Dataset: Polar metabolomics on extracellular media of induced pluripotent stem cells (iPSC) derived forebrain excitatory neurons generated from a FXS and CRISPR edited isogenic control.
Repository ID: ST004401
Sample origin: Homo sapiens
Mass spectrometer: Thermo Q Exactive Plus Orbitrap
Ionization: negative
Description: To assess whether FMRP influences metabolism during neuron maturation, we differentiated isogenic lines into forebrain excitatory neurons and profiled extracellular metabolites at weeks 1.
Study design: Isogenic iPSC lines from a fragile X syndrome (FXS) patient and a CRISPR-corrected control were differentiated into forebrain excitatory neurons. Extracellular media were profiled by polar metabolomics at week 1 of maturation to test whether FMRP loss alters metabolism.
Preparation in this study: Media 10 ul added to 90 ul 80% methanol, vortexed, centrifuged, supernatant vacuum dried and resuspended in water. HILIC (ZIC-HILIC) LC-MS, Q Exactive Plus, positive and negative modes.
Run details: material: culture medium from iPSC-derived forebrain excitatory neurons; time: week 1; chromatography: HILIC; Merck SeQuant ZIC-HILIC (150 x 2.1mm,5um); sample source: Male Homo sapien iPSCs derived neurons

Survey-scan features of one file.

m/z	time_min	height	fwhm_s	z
157.051	13.34	5.9e5	13	-
120.056	13.34	5.5e5	13	1
130.040	13.34	5.5e5	13	1
159.067	13.34	5.3e5	13	1
171.067	13.34	5.2e5	13	-
90.008	13.34	5.1e5	13	-
89.023	13.34	5.1e5	17	-
82.028	13.34	4.8e5	13	-
105.045	13.34	4.5e5	64	-
150.066	13.34	4.4e5	13	-
108.019	13.34	4.4e5	7	-
175.062	13.34	4.1e5	13	-
124.050	13.34	3.9e5	13	-
147.067	13.34	3.9e5	13	-
82.040	13.34	3.8e5	7	-
93.008	13.34	3.7e5	13	-
81.044	13.34	3.6e5	71	-
121.040	13.34	3.5e5	13	-
95.024	13.34	3.5e5	65	-
162.066	13.34	3.5e5	13	-
189.077	13.34	3.3e5	13	-
110.035	13.34	3.3e5	13	-
111.019	13.34	3.2e5	224	-
187.062	13.34	3.0e5	13	-
149.046	13.34	3.0e5	13	-
161.046	13.34	2.9e5	13	-
123.055	13.34	2.9e5	70	-
125.034	13.34	2.9e5	13	-
172.062	13.34	2.8e5	13	-
130.086	13.44	2.0e6	58	-
109.039	13.47	9.9e5	14	-
89.023	13.47	5.0e5	9	1
89.023	13.61	5.0e5	6	-
76.969	13.61	3.3e5	6	-
109.039	13.76	9.2e5	9	-
89.023	13.88	5.3e5	12	-
109.039	13.92	1.2e6	9	-
132.056	13.92	1.0e6	15	-
148.051	13.92	5.6e5	9	-
91.029	13.92	5.5e5	71	-
